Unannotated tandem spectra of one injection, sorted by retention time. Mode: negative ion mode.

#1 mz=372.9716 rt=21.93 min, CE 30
61.9883 <100> 143.9917 <22> 59.0140 <17> 256.8692 <11>

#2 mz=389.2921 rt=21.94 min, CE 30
59.0138 <100>

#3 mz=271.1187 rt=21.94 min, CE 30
271.1185 <100> 115.0756 <65> 59.0141 <62> 80.0976 <62>

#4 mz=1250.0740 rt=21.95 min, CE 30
255.2329 <100> 283.2637 <97> 815.3170 <24>

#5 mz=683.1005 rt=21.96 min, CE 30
317.5568 <100> 264.9579 <95> 79.0417 <92> 77.5709 <90> 75.1477 <88>

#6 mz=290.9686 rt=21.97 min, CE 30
61.9884 <100> 59.0138 <7> 184.9548 <4> 127.0011 <2> 244.9761 <2>

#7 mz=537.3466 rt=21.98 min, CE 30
59.0138 <100> 197.8052 <47> 79.0047 <45> 468.2611 <43> 140.0888 <43> 216.7840 <41>

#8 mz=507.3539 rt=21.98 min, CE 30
59.0139 <100> 405.2923 <24> 136.8636 <22> 219.8225 <19>

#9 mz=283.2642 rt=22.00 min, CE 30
283.2643 <100> 283.3466 <1> 283.3301 <1>

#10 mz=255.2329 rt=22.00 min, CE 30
255.2330 <100> 255.2046 <3>

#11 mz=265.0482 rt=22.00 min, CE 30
121.0294 <100> 237.0562 <18> 182.1760 <16> 121.1579 <15>

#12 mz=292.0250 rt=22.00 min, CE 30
61.9883 <100> 248.2031 <58> 59.0139 <33> 193.1604 <19> 100.8804 <17> 65.9641 <16>

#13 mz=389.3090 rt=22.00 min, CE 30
59.0139 <100>

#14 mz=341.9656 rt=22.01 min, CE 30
112.9853 <100> 68.9956 <27> 61.9882 <21> 250.1009 <10> 312.8896 <10>

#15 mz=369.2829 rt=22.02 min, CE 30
369.2822 <100> 99.0087 <40> 59.0140 <33> 141.0172 <28> 300.2793 <22>

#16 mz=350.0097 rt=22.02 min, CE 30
121.0295 <100> 59.0139 <46> 303.8239 <19> 161.1481 <16>

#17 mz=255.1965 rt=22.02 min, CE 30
255.2330 <100>

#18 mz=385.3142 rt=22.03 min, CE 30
369.2839 <100> 282.9335 <49> 74.8786 <43> 65.9733 <41> 328.0057 <39>

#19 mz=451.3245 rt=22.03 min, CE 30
121.0293 <100> 130.4236 <13> 144.5363 <12> 53.9248 <10> 96.1814 <10>

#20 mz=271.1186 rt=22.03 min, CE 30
271.1177 <100> 89.0925 <64> 265.8401 <63>

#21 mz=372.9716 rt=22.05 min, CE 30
61.9883 <100> 143.9914 <29> 59.0139 <20> 127.0013 <7> 141.0168 <6> 142.9439 <5> 87.0089 <2> 112.9857 <2>

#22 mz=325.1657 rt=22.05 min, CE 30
85.4170 <100> 56.3094 <92> 55.1086 <89> 103.4408 <82> 105.7286 <81>

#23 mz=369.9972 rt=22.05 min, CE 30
59.0137 <100> 99.0090 <50> 134.0148 <31> 61.9884 <31> 218.9180 <31> 260.0152 <30>

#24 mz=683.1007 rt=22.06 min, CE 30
159.7724 <100> 287.8258 <82> 95.6691 <81> 120.4613 <78>

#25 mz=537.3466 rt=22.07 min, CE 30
59.0138 <100> 477.3245 <63> 74.9172 <44> 169.8656 <35> 146.9458 <32> 64.0055 <30> 212.1622 <30>

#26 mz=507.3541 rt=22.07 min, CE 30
59.0139 <100> 88.9596 <35> 293.5674 <33> 87.7313 <32>

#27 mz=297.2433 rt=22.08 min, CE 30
297.2438 <100> 121.0294 <22>

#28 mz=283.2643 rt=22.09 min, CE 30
283.2643 <100> 283.3469 <1> 283.1988 <1> 283.1834 <1>

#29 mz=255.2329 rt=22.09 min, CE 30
255.2330 <100> 255.2045 <3>

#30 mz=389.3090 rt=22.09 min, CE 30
59.0139 <100>

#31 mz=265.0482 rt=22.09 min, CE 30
121.0296 <100> 242.6697 <14> 96.4934 <13> 57.4375 <12>

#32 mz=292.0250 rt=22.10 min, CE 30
61.9883 <100> 59.0139 <45> 248.2031 <39> 193.1604 <26> 76.0760 <12> 65.0226 <11> 113.0019 <10>

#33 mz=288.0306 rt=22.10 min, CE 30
59.0139 <100> 227.9732 <17> 203.9731 <14> 228.9808 <5> 185.9628 <3>

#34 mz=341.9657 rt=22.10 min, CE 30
112.9855 <100> 68.9958 <21> 61.9883 <12> 64.0357 <11>

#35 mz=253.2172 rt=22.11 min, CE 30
253.2175 <100> 141.9397 <11>

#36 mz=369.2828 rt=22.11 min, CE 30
369.2819 <100> 59.0138 <45> 99.0090 <31> 184.3720 <20> 145.4931 <19>

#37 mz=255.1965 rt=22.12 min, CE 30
255.2329 <100> 255.1625 <1>

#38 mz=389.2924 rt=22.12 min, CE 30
59.0138 <100>

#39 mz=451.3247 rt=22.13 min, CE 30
121.0291 <100> 266.7548 <9> 149.1095 <9> 250.4353 <9> 84.4683 <9> 162.7689 <8>

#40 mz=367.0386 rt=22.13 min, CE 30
121.0298 <100> 284.2685 <50> 203.0337 <35> 308.9675 <32> 188.0579 <25> 65.0495 <22>

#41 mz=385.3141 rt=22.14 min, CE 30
369.2838 <100> 385.3162 <97> 91.0222 <56> 50.2457 <52> 75.8592 <49> 81.2876 <48> 73.4797 <46> 71.2100 <44> 51.5717 <43>

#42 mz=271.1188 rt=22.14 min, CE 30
271.1176 <100> 172.3284 <75> 65.1340 <66> 70.5710 <62> 95.9521 <61> 62.6743 <57>

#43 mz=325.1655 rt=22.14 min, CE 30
215.8433 <100> 225.1491 <83> 282.9187 <81> 56.0431 <81>

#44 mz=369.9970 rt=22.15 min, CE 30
59.0139 <100> 99.0084 <73> 141.0170 <54> 171.8454 <37> 134.1126 <34> 135.8919 <34>

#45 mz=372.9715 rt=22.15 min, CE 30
61.9883 <100> 143.9917 <18> 59.0138 <15> 69.0151 <12> 102.0606 <11> 109.0694 <11> 315.0457 <10> 105.9113 <10>

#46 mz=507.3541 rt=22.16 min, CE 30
59.0138 <100> 126.0235 <22> 100.1878 <22> 61.6040 <21> 113.5909 <21> 460.2613 <21> 85.5143 <18> 95.7461 <18>

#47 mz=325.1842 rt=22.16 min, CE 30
325.1831 <100> 250.3492 <20> 248.3444 <19> 205.1328 <19>

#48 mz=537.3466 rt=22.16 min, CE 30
59.0138 <100> 477.3266 <58> 72.0175 <49> 172.7896 <41> 89.1267 <39>

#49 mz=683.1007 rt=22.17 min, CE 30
107.5783 <100> 72.3402 <100>

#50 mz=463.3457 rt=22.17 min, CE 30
283.2649 <100> 59.0139 <39> 308.9389 <16> 64.0863 <15>

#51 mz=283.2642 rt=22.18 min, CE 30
283.2643 <100> 283.3469 <1> 283.1988 <1> 283.1834 <1>

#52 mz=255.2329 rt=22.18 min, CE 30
255.2329 <100> 255.1628 <1>

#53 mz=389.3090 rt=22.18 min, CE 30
59.0139 <100>

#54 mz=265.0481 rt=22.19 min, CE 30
121.0294 <100> 87.6281 <16> 51.2642 <15> 76.0241 <14>

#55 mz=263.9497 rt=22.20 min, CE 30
54.9322 <100> 54.6546 <93>

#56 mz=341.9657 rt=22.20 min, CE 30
112.9857 <100> 173.0208 <16> 61.9882 <14> 54.0566 <13> 223.7457 <13> 210.8918 <12> 67.0258 <12>

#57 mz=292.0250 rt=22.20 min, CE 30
61.9883 <100> 59.0139 <50> 248.2032 <36> 193.1593 <19> 274.6951 <13> 191.1769 <12>

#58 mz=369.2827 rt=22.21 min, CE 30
369.2824 <100> 59.0139 <37> 99.0096 <28> 293.2118 <20> 152.9714 <16>

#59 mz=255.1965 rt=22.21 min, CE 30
255.2329 <100> 255.2046 <3> 255.1629 <1>

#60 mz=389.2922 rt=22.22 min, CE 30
59.0138 <100>

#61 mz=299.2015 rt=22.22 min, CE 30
299.2011 <100> 59.0138 <36> 217.0041 <30> 196.0408 <15>

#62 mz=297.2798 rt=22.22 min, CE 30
297.2818 <100> 121.0297 <77> 61.9886 <23> 255.2309 <17>

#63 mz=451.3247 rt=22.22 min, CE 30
121.0294 <100> 82.1401 <11> 328.5064 <10> 80.6848 <10> 52.3509 <9> 59.0145 <9>

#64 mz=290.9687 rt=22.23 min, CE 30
61.9883 <100> 59.0139 <6> 127.0003 <4>

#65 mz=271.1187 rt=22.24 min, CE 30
271.1180 <100> 132.8764 <49> 98.0729 <48> 155.1240 <47>

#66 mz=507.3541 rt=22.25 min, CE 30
59.0139 <100> 497.1587 <28> 85.4205 <26> 54.5079 <25> 444.6423 <25> 162.2845 <24> 113.4327 <24>

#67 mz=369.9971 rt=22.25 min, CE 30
59.0140 <100> 99.0088 <51>

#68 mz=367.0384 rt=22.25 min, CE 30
121.0296 <100> 203.0322 <39> 284.2700 <27> 243.8067 <18> 100.9288 <17>

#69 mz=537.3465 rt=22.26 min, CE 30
477.3275 <100> 59.0140 <67> 517.1426 <52> 525.1729 <52>

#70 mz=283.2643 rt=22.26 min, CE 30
283.2643 <100> 283.3465 <1> 283.1828 <1> 283.3297 <1> 283.1982 <1>

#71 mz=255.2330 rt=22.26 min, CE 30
255.2329 <100> 255.2046 <3>

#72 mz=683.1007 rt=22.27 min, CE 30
204.0747 <100> 494.3253 <99> 272.1777 <94> 432.2088 <93> 228.0386 <92> 351.0748 <90> 126.0582 <89> 338.1186 <87> 251.1492 <76>

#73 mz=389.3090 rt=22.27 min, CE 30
59.0139 <100>

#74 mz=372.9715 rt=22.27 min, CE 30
61.9883 <100> 143.9913 <39> 59.0138 <26> 141.0173 <17> 136.0943 <14> 127.0013 <14>

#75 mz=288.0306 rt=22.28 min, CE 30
59.0139 <100> 227.9731 <16> 203.9730 <14> 228.9804 <4> 185.9628 <3>

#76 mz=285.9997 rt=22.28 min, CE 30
59.0139 <100> 122.0335 <13> 225.9794 <13> 55.9767 <8>

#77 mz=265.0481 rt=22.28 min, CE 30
121.0292 <100> 64.9029 <12> 135.3692 <11> 222.5288 <11>

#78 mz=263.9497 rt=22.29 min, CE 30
57.8280 <100> 82.9767 <98>

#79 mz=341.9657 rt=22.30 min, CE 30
112.9855 <100> 61.9883 <15> 68.9956 <14> 205.1276 <12> 59.0140 <11> 154.1453 <10>

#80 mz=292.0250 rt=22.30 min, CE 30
61.9883 <100> 248.2028 <62> 59.0139 <47> 193.1609 <24> 133.1725 <14>

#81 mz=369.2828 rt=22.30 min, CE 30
369.2811 <100> 59.0139 <47> 99.0091 <38> 61.9886 <23> 184.1977 <21> 54.9797 <19>

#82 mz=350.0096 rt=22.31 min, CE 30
121.0294 <100> 59.0139 <77> 113.0138 <26> 293.0966 <25> 335.2240 <24> 137.8160 <24> 187.1909 <19>

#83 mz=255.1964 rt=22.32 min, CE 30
255.2330 <100> 255.1627 <1>

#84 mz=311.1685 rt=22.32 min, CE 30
223.2077 <100> 311.1700 <88> 267.1959 <37> 83.0251 <35> 176.0882 <26> 63.0084 <24> 233.2680 <24> 128.9863 <22> 135.9898 <22>

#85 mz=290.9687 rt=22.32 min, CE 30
61.9883 <100> 59.0140 <8> 213.2231 <3> 190.0423 <3> 128.9598 <3>

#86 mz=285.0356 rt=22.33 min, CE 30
121.0295 <100> 59.0139 <36> 203.0317 <22> 96.9187 <8>

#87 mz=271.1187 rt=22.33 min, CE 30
64.3244 <100> 189.9697 <79> 199.4490 <73> 108.0230 <67>

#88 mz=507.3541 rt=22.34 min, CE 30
59.0138 <100> 194.0316 <33> 182.8976 <24>

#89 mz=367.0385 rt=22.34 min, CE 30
121.0294 <100> 203.0332 <52> 284.2699 <44> 101.1156 <24> 59.0134 <19>

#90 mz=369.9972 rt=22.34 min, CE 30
59.0138 <100> 141.0164 <36> 99.0087 <31>

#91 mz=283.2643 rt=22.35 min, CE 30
283.2643 <100> 283.3464 <1> 283.1827 <1> 283.3295 <1> 283.1982 <1>

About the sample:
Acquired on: Thermo Orbitrap ID-X Tribrid
Study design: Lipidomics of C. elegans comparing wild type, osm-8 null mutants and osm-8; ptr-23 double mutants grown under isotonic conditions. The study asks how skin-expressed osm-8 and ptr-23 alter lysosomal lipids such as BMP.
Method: negative mode lipidomics, C18
Run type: pooled QC
Sample: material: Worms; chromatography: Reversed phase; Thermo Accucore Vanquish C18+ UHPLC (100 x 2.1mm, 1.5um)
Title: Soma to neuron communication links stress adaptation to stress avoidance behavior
